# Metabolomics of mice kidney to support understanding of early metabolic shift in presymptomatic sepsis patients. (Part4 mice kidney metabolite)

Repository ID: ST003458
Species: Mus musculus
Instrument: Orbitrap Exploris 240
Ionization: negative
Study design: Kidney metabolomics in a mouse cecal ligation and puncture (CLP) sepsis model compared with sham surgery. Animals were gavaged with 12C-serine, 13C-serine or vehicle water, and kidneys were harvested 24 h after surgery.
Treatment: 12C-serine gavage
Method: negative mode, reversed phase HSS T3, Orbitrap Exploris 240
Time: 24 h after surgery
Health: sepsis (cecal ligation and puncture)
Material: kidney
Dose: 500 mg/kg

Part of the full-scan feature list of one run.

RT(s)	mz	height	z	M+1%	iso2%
8	167.928	2.8e5	-	-	-
8	123.902	1.4e5	-	-	-
8	238.875	9.4e4	-	-	-
8	129.867	1.4e5	-	-	-
8	189.871	1.3e5	-	-	-
8	123.878	9.6e4	-	-	-
8	169.925	8.8e4	-	-	-
9	213.873	8.6e4	-	-	-
10	219.863	1.6e5	-	-	-
11	143.884	8.6e4	-	-	-
12	133.907	1.3e5	-	-	-
12	91.912	1.1e5	-	-	-
12	252.916	8.4e4	-	-	-
12	226.900	7.0e4	-	-	-
13	177.957	3.4e5	-	-	-
13	656.715	3.3e5	-	-	-
13	134.988	2.0e5	-	-	-
13	143.935	1.7e5	-	-	-
13	154.947	1.6e5	-	-	-
13	463.794	1.3e5	1	26	-
14	157.872	3.9e5	-	-	-
14	136.863	3.6e5	-	-	-
14	98.907	3.0e5	-	-	-
14	465.787	2.6e5	1	31	-
14	307.856	2.1e5	-	-	-
14	136.910	1.9e5	-	-	-
14	494.790	1.6e5	1	23	43
14	100.905	1.1e5	-	-	-
14	197.940	1.1e5	1	15	-
14	232.764	1.1e5	-	-	-
14	274.859	9.5e4	1	18	-
14	128.878	8.3e4	-	-	-
14	234.761	7.8e4	-	-	-
14	232.931	7.7e4	-	-	-
14	482.790	7.5e4	-	-	-
14	654.719	7.1e4	-	-	-
14	262.858	6.9e4	-	-	-
14	188.942	6.9e4	-	-	-
14	148.919	6.4e4	-	-	-
15	336.859	5.0e5	1	8	22
15	180.900	3.0e5	-	-	-
15	170.941	3.0e5	-	-	-
15	511.793	2.7e5	1	22	7
15	348.859	2.5e5	-	-	-
15	308.864	1.7e5	-	-	-
15	144.943	1.5e5	-	-	-
15	326.830	1.5e5	-	-	-
15	349.868	1.1e5	1	15	-
15	362.875	1.0e5	1	22	-
15	182.897	9.9e4	-	-	-
15	611.717	9.5e4	1	29	25
15	200.933	9.1e4	-	-	-
15	453.786	8.3e4	-	-	-
15	210.885	7.7e4	-	-	-
15	498.785	7.4e4	1	26	-
15	138.860	6.7e4	-	-	-
15	263.866	6.7e4	-	-	-
15	138.907	6.7e4	-	-	-
16	344.866	2.4e5	1	16	33
16	196.941	1.2e5	-	-	-
16	145.941	1.0e5	-	-	-
16	657.716	8.0e4	1	52	-
16	554.719	7.5e4	-	-	-
16	188.933	7.1e4	-	-	-
16	121.913	6.6e4	-	-	-
16	335.862	6.5e4	-	-	-
16	461.794	1.5e5	-	-	-
16	334.864	6.8e4	-	-	-
18	102.934	1.2e5	-	-	-
18	416.797	9.4e4	1	20	-
19	126.881	1.2e5	-	-	-
19	159.869	1.1e5	-	-	-
19	334.838	9.5e4	-	-	-
19	178.880	8.7e4	-	-	-
20	199.936	7.1e4	-	-	-
31	187.874	2.2e5	-	-	-
31	153.913	2.0e5	-	-	-
31	123.902	1.7e5	-	-	-
31	143.884	1.1e5	-	-	-
31	155.910	7.4e4	-	-	-
33	315.864	9.2e4	-	-	-
40	145.881	7.1e4	-	-	-
45	129.936	1.6e5	-	-	-
45	129.867	1.5e5	-	-	-
45	223.902	1.4e5	-	-	-
45	238.875	1.3e5	-	-	-
45	228.846	7.5e4	-	-	-
45	165.844	7.1e4	-	-	-
46	189.871	1.4e5	-	-	-
48	161.850	2.3e5	-	-	-
48	265.890	8.8e4	-	-	-
48	210.879	7.2e4	-	-	-
51	100.934	2.8e5	-	-	-
51	219.863	1.9e5	-	-	-
51	213.873	1.1e5	-	-	-
51	123.878	1.0e5	-	-	-
51	352.853	7.9e4	-	-	-
52	116.929	2.4e5	-	-	-
52	199.899	2.3e5	-	-	-
52	293.885	9.4e4	-	-	-
54	233.931	1.8e5	-	-	-
54	248.904	1.1e5	-	-	-
54	275.919	9.0e4	-	-	-
54	303.913	8.8e4	-	-	-
54	102.934	8.7e4	-	-	-
54	220.909	7.1e4	-	-	-
55	134.865	4.9e5	-	-	-
55	102.949	3.6e5	-	-	-
55	136.863	2.1e5	-	-	-
55	126.881	1.2e5	-	-	-
55	172.868	9.4e4	-	-	-
55	334.838	9.2e4	-	-	-
55	128.878	7.9e4	-	-	-
55	169.907	7.3e4	-	-	-
56	162.839	1.9e5	-	-	-
56	123.902	1.8e5	-	-	-
56	170.871	1.2e5	-	-	-
56	164.836	7.4e4	-	-	-
56	160.842	2.0e5	-	-	-
56	183.848	6.5e4	-	-	-
58	163.847	2.2e5	-	-	-
58	205.840	5.1e5	-	-	-
58	219.845	2.1e5	-	-	-
58	209.834	1.7e5	-	-	-
58	148.879	9.0e4	-	-	-
58	257.819	7.1e4	-	-	-
58	255.822	6.7e4	-	-	-
59	256.955	1.3e5	-	-	-
60	116.929	1.8e5	-	-	-
60	173.926	9.7e4	-	-	-
61	129.936	2.3e5	-	-	-
61	262.930	1.0e5	-	-	-
61	276.953	6.5e4	-	-	-
61	264.927	6.5e4	-	-	-
61	304.908	4.6e5	1	22	24
61	402.917	4.3e5	1	36	29
61	302.874	3.8e5	1	14	104
61	131.984	3.7e5	1	11	-
61	386.939	3.2e5	1	41	41
61	312.903	3.2e5	-	-	-
61	306.869	2.4e5	-	-	-
61	314.900	2.3e5	-	-	-
61	418.893	2.1e5	1	24	28
61	316.898	1.6e5	-	-	-
61	516.897	1.6e5	1	48	52
61	289.949	1.5e5	1	31	36
61	274.879	1.4e5	-	-	-
61	154.933	1.4e5	-	-	-
61	320.886	1.3e5	-	-	-
61	276.876	1.3e5	1	24	49
61	178.949	1.3e5	-	-	-
61	340.946	1.3e5	1	29	23
61	294.880	1.2e5	-	-	-
61	244.964	1.2e5	-	-	-
61	110.943	1.2e5	-	-	-
61	434.867	1.1e5	-	-	-
61	115.990	1.1e5	-	-	-
61	102.989	1.1e5	-	-	-
61	307.907	1.1e5	-	-	-
61	325.881	1.1e5	-	-	-
61	532.874	9.8e4	1	42	44
61	144.904	9.4e4	-	-	-
61	327.877	8.4e4	-	-	-
61	268.913	8.3e4	-	-	-
61	500.920	7.8e4	-	-	-
61	188.894	7.7e4	-	-	-
61	308.866	7.4e4	-	-	-
61	100.914	6.5e4	-	-	-
62	275.906	1.1e5	-	-	-
63	163.941	3.2e5	-	-	-
63	136.872	2.6e5	-	-	-
63	179.936	2.2e5	-	-	-
63	134.875	2.1e5	-	-	-
63	180.862	1.0e5	-	-	-
63	178.865	8.2e4	-	-	-
63	138.869	6.9e4	-	-	-
63	625.187	2.7e5	-	-	-
64	259.022	2.0e5	-	-	-
64	226.966	1.6e5	-	-	-
65	145.098	4.7e5	-	-	-
65	121.913	2.1e5	-	-	-
65	198.918	4.0e5	-	-	-
65	232.902	4.0e5	-	-	-
65	130.958	3.5e5	-	-	-
65	176.936	3.5e5	-	-	-
65	194.946	2.7e5	-	-	-
65	344.854	1.6e5	-	-	-
65	146.946	1.6e5	-	-	-
65	98.974	1.4e5	-	-	-
65	258.916	1.3e5	-	-	-
66	258.039	2.4e5	-	-	-
67	170.902	4.9e5	-	-	-
67	132.946	3.4e5	-	-	-
67	172.023	1.7e5	-	-	-
67	136.918	1.2e5	-	-	-
67	96.960	4.4e5	-	-	-
67	239.017	4.3e5	-	-	-
67	166.833	4.1e5	-	-	-
67	136.863	4.0e5	-	-	-
67	199.937	2.4e5	-	-	-
67	165.844	1.7e5	-	-	-
67	201.071	1.6e5	-	-	-
67	216.135	1.4e5	-	-	-
67	203.087	1.3e5	-	-	-
67	164.832	8.8e4	-	-	-
67	136.910	8.0e4	-	-	-
67	138.860	7.4e4	-	-	-
67	203.074	6.7e4	-	-	-
68	191.995	4.1e5	-	-	-
68	257.982	3.6e5	-	-	-
68	88.040	2.5e5	-	-	-
68	340.032	2.2e5	-	-	-
68	221.984	2.1e5	-	-	-
68	307.151	2.1e5	-	-	-
68	190.036	1.9e5	-	-	-
68	215.869	1.2e5	-	-	-
68	296.021	1.1e5	-	-	-
68	125.004	8.8e4	-	-	-
69	146.046	4.4e5	-	-	-
69	133.014	4.3e5	-	-	-
69	72.993	3.1e5	-	-	-
69	157.014	2.7e5	-	-	-
69	79.957	2.3e5	-	-	-
69	71.014	2.3e5	-	-	-
69	125.007	2.1e5	-	-	-
69	190.952	2.1e5	-	-	-
69	115.004	1.9e5	-	-	-
69	85.030	1.9e5	-	-	-
69	291.049	1.7e5	-	-	-
69	269.938	1.4e5	-	-	-
69	251.018	1.3e5	-	-	-
69	73.030	1.2e5	-	-	-
69	269.832	9.9e4	-	-	-
69	114.020	8.2e4	-	-	-
69	217.865	6.9e4	-	-	-
69	168.043	3.4e5	-	-	-
69	168.981	3.3e5	-	-	-
69	387.078	3.2e5	-	-	-
69	228.064	2.8e5	-	-	-
69	178.815	2.1e5	-	-	-
69	205.035	2.0e5	-	-	-
69	261.029	1.5e5	-	-	-
69	251.913	1.4e5	-	-	-
69	210.910	1.3e5	-	-	-
69	122.976	1.2e5	-	-	-
69	176.817	1.2e5	-	-	-
69	207.924	1.1e5	-	-	-
69	180.813	8.5e4	-	-	-
69	223.933	8.0e4	-	-	-
69	246.146	7.5e4	-	-	-
69	310.941	7.0e4	-	-	-
70	186.934	4.7e5	-	-	-
70	189.940	4.3e5	-	-	-
70	141.936	4.3e5	-	-	-
70	129.936	3.5e5	-	-	-
70	142.944	3.1e5	-	-	-
70	214.049	3.0e5	-	-	-
70	87.009	2.4e5	-	-	-
70	259.013	2.2e5	-	-	-
70	158.931	1.7e5	-	-	-
70	241.002	1.5e5	-	-	-
70	221.903	1.4e5	-	-	-
70	177.913	1.4e5	-	-	-
70	218.078	1.3e5	-	-	-
70	222.992	1.3e5	-	-	-
70	85.947	1.2e5	-	-	-
70	161.009	1.2e5	-	-	-
70	203.937	1.2e5	-	-	-
70	155.937	9.5e4	-	-	-
70	173.009	7.5e4	-	-	-
70	159.947	6.5e4	-	-	-
71	389.094	4.3e5	-	-	-
71	399.095	4.1e5	-	-	-
71	289.974	2.4e5	-	-	-
71	196.029	2.0e5	-	-	-
71	236.078	1.5e5	-	-	-
71	201.052	1.1e5	-	-	-
71	326.099	9.7e4	-	-	-
71	241.094	9.3e4	-	-	-
71	233.971	9.0e4	-	-	-
71	159.030	1.8e5	-	-	-
71	307.115	1.6e5	-	-	-
71	274.141	1.3e5	-	-	-
71	299.919	9.4e4	-	-	-
71	161.057	8.7e4	-	-	-
72	258.979	2.9e5	-	-	-
72	91.004	1.1e5	-	-	-
73	129.019	4.1e5	-	-	-
73	253.057	4.0e5	-	-	-
73	147.030	2.4e5	-	-	-
73	202.084	2.0e5	-	-	-
73	156.078	1.7e5	-	-	-
73	235.942	1.0e5	-	-	-
73	174.102	7.4e4	-	-	-
73	242.052	6.9e4	-	-	-
73	226.039	6.7e4	-	-	-
73	273.029	6.6e4	-	-	-
73	219.062	4.9e5	-	-	-
73	302.101	4.9e5	-	-	-
73	189.052	4.6e5	-	-	-
73	293.049	3.0e5	-	-	-
73	209.030	2.8e5	-	-	-
73	369.084	2.5e5	-	-	-
73	397.080	2.4e5	-	-	-
73	242.080	2.1e5	-	-	-
73	171.041	1.6e5	-	-	-
73	182.997	1.4e5	-	-	-
73	211.001	1.1e5	-	-	-
73	403.149	1.0e5	-	-	-
73	152.996	9.1e4	-	-	-
73	253.979	8.7e4	-	-	-
73	229.003	8.5e4	-	-	-
73	286.060	8.4e4	-	-	-
73	221.047	8.3e4	-	-	-
73	214.034	6.7e4	-	-	-
74	71.014	4.8e5	-	-	-
74	352.093	4.5e5	-	-	-
74	366.109	4.3e5	-	-	-
74	245.971	3.8e5	-	-	-
74	380.088	3.5e5	-	-	-
74	322.083	3.4e5	-	-	-
74	306.969	3.3e5	-	-	-
74	161.046	3.1e5	1	11	-
74	347.018	2.9e5	-	-	-
74	315.081	2.7e5	-	-	-
74	286.974	2.6e5	-	-	-
74	246.073	2.1e5	-	-	-
74	339.074	1.9e5	-	-	-
74	253.050	1.9e5	-	-	-
74	143.035	1.7e5	-	-	-
74	291.049	1.6e5	-	-	-
74	346.010	1.5e5	-	-	-
74	441.106	1.1e5	-	-	-
74	331.056	1.1e5	-	-	-
74	147.043	9.8e4	-	-	-
74	259.105	9.4e4	-	-	-
74	196.976	8.5e4	-	-	-
74	205.053	7.9e4	-	-	-
74	219.046	4.2e5	-	-	-
74	368.125	2.4e5	-	-	-
74	319.984	1.6e5	-	-	-
74	229.047	1.4e5	-	-	-
75	232.094	4.4e5	-	-	-
75	187.038	3.7e5	-	-	-
75	275.054	3.5e5	-	-	-
75	387.118	3.1e5	1	17	-
75	427.127	2.9e5	-	-	-
75	155.874	2.7e5	-	-	-
75	116.929	2.5e5	-	-	-
75	118.993	1.8e5	-	-	-
75	75.009	1.8e5	-	-	-
75	189.035	1.5e5	-	-	-
75	247.057	1.1e5	-	-	-
75	239.077	9.6e4	-	-	-
75	249.808	8.1e4	-	-	-
75	260.137	7.3e4	-	-	-
76	298.115	5.2e5	-	-	-
76	341.126	2.0e5	-	-	-
76	338.114	1.9e5	-	-	-
76	397.116	1.3e5	-	-	-
76	140.984	8.0e4	-	-	-
77	197.067	4.4e5	-	-	-
77	209.067	2.4e5	-	-	-
77	279.005	7.6e4	-	-	-
77	308.099	4.7e5	1	17	-
77	162.077	9.2e4	-	-	-
78	203.068	4.7e5	-	-	-
78	164.039	2.2e5	-	-	-
78	174.088	1.1e5	-	-	-
78	640.141	1.0e5	-	-	-
78	116.035	6.7e4	-	-	-
79	323.060	1.9e5	-	-	-
79	115.004	1.9e5	-	-	-
79	99.009	1.9e5	-	-	-
79	247.040	1.6e5	-	-	-
79	272.054	1.6e5	-	-	-
79	159.869	1.4e5	-	-	-
79	225.897	9.8e4	-	-	-
79	180.973	7.1e4	-	-	-
79	135.902	6.9e4	-	-	-
79	216.994	5.2e5	-	-	-
79	196.986	4.5e5	-	-	-
79	275.907	3.7e5	-	-	-
79	244.142	3.1e5	-	-	-
79	272.992	2.8e5	-	-	-
79	116.047	1.3e5	-	-	-
79	263.038	7.8e4	-	-	-
79	124.991	6.9e4	-	-	-
80	224.804	4.9e5	-	-	-
80	226.801	2.6e5	-	-	-
80	182.059	2.3e5	-	-	-
80	242.080	2.1e5	-	-	-
80	345.864	2.0e5	-	-	-
80	260.089	1.6e5	-	-	-
80	425.107	1.6e5	-	-	-
80	527.139	1.6e5	-	-	-
80	316.739	9.5e4	-	-	-
80	203.087	8.1e4	-	-	-
81	157.931	4.7e5	-	-	-
81	229.937	4.1e5	-	-	-
